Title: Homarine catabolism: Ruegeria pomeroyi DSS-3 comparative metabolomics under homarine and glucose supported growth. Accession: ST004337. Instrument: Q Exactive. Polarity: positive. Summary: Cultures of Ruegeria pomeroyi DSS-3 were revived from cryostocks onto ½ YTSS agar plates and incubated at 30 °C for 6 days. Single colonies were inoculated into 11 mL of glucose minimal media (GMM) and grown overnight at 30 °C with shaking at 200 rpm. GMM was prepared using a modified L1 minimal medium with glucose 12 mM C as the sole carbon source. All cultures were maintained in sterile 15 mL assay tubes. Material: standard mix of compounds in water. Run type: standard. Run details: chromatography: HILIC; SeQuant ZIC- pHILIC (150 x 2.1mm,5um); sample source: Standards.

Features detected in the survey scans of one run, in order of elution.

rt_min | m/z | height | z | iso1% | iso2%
10.12 | 108.0812 | 6.8e4 | - | - | -
10.12 | 145.9856 | 5.4e4 | - | - | -
10.12 | 285.1193 | 4.6e4 | - | - | -
10.12 | 268.1041 | 4.2e4 | - | - | -
10.13 | 471.0696 | 1.5e5 | - | - | -
10.13 | 270.1482 | 8.0e4 | - | - | -
10.13 | 366.1441 | 6.6e4 | - | - | -
10.13 | 73.0291 | 6.1e4 | - | - | -
10.13 | 62.0193 | 4.5e4 | - | - | -
10.13 | 284.1968 | 4.2e4 | - | - | -
10.15 | 380.1221 | 1.2e5 | - | - | -
10.15 | 594.1549 | 6.6e4 | - | - | -
10.15 | 314.0324 | 6.2e4 | - | - | -
10.15 | 170.1176 | 6.0e4 | - | - | -
10.15 | 388.1132 | 5.0e4 | - | - | -
10.15 | 82.0532 | 4.1e4 | - | - | -
10.15 | 169.0444 | 3.6e4 | - | - | -
10.15 | 69.0454 | 3.0e4 | - | - | -
10.16 | 73.0403 | 9.2e4 | - | - | -
10.16 | 318.1032 | 6.7e4 | - | - | -
10.16 | 109.0764 | 5.9e4 | - | - | -
10.16 | 402.0912 | 5.7e4 | - | - | -
10.16 | 702.2618 | 5.1e4 | - | - | -
10.16 | 286.1494 | 4.2e4 | - | - | -
10.18 | 316.1603 | 1.4e5 | - | - | -
10.18 | 358.1707 | 1.1e5 | - | - | -
10.18 | 108.0117 | 8.6e4 | - | - | -
10.18 | 85.0290 | 8.4e4 | - | - | -
10.18 | 97.0289 | 5.9e4 | - | - | -
10.18 | 235.0804 | 5.4e4 | - | - | -
10.18 | 97.0401 | 4.9e4 | - | - | -
10.18 | 112.0621 | 4.6e4 | - | - | -
10.18 | 127.0194 | 4.3e4 | - | - | -
10.18 | 121.5703 | 4.2e4 | - | - | -
10.18 | 527.1057 | 4.0e4 | - | - | -
10.19 | 251.0366 | 1.4e5 | - | - | -
10.19 | 170.0925 | 1.1e5 | - | - | -
10.19 | 94.5464 | 6.6e4 | - | - | -
10.19 | 127.0215 | 5.4e4 | - | - | -
10.19 | 197.1397 | 4.7e4 | - | - | -
10.19 | 139.0503 | 4.3e4 | - | - | -
10.19 | 388.1262 | 3.8e4 | - | - | -
10.19 | 96.0561 | 3.8e4 | - | - | -
10.21 | 141.0004 | 8.3e4 | - | - | -
10.21 | 246.0220 | 5.2e4 | - | - | -
10.21 | 398.0333 | 5.1e4 | - | - | -
10.21 | 140.0375 | 4.8e4 | - | - | -
10.21 | 240.1424 | 4.5e4 | - | - | -
10.21 | 256.2635 | 3.1e4 | - | - | -
10.21 | 211.0123 | 2.5e4 | - | - | -
10.22 | 134.0814 | 7.6e4 | - | - | -
10.22 | 128.0263 | 4.6e4 | - | - | -
10.22 | 232.0414 | 4.2e4 | - | - | -
10.22 | 115.0505 | 3.9e4 | - | - | -
10.22 | 294.9880 | 3.9e4 | - | - | -
10.22 | 424.0860 | 3.8e4 | - | - | -
10.22 | 167.1543 | 3.4e4 | - | - | -
10.22 | 299.0586 | 2.9e4 | - | - | -
10.22 | 186.0763 | 2.0e4 | - | - | -
10.24 | 93.0408 | 4.6e4 | - | - | -
10.24 | 355.0667 | 3.9e4 | - | - | -
10.24 | 126.1028 | 2.9e4 | - | - | -
10.24 | 120.0559 | 2.1e4 | - | - | -
10.24 | 147.9837 | 2.0e4 | - | - | -
10.24 | 315.0338 | 2.0e4 | - | - | -
10.24 | 234.1853 | 2.0e4 | - | - | -
10.25 | 105.0702 | 1.3e5 | - | - | -
10.25 | 666.1315 | 3.3e4 | - | - | -
10.25 | 185.9598 | 3.0e4 | - | - | -
10.25 | 336.3259 | 2.8e4 | - | - | -
10.25 | 100.0510 | 2.4e4 | - | - | -
10.25 | 163.9780 | 2.2e4 | - | - | -
10.27 | 229.0104 | 6.9e4 | - | - | -
10.27 | 659.2497 | 3.0e4 | - | - | -
10.27 | 227.9764 | 3.0e4 | - | - | -
10.27 | 176.0919 | 2.8e4 | - | - | -
10.27 | 303.0915 | 2.3e4 | - | - | -
10.27 | 102.0554 | 2.1e4 | - | - | -
10.28 | 141.0005 | 7.4e4 | - | - | -
10.28 | 141.0658 | 2.4e4 | - | - | -
10.28 | 94.5474 | 2.1e4 | - | - | -
10.28 | 148.1122 | 2.1e4 | - | - | -
10.28 | 151.0863 | 2.0e4 | - | - | -
10.30 | 231.0457 | 2.9e4 | - | - | -
10.30 | 209.9784 | 2.4e4 | - | - | -
10.30 | 155.1179 | 2.1e4 | - | - | -
10.31 | 290.2688 | 4.1e4 | - | - | -
10.33 | 230.0959 | 4.2e4 | - | - | -
10.33 | 84.0580 | 3.3e4 | - | - | -
10.33 | 286.2487 | 2.3e4 | - | - | -
10.33 | 133.0762 | 2.1e4 | - | - | -
10.33 | 285.0932 | 2.0e4 | - | - | -
10.34 | 123.0919 | 6.5e4 | - | - | -
10.34 | 185.1286 | 3.0e4 | - | - | -
10.34 | 106.0527 | 2.6e4 | - | - | -
10.34 | 124.0759 | 2.3e4 | - | - | -
10.34 | 128.0818 | 2.2e4 | - | - | -
10.36 | 187.1442 | 5.5e4 | - | - | -
10.36 | 230.2476 | 3.2e4 | - | - | -
10.36 | 115.0950 | 2.5e4 | - | - | -
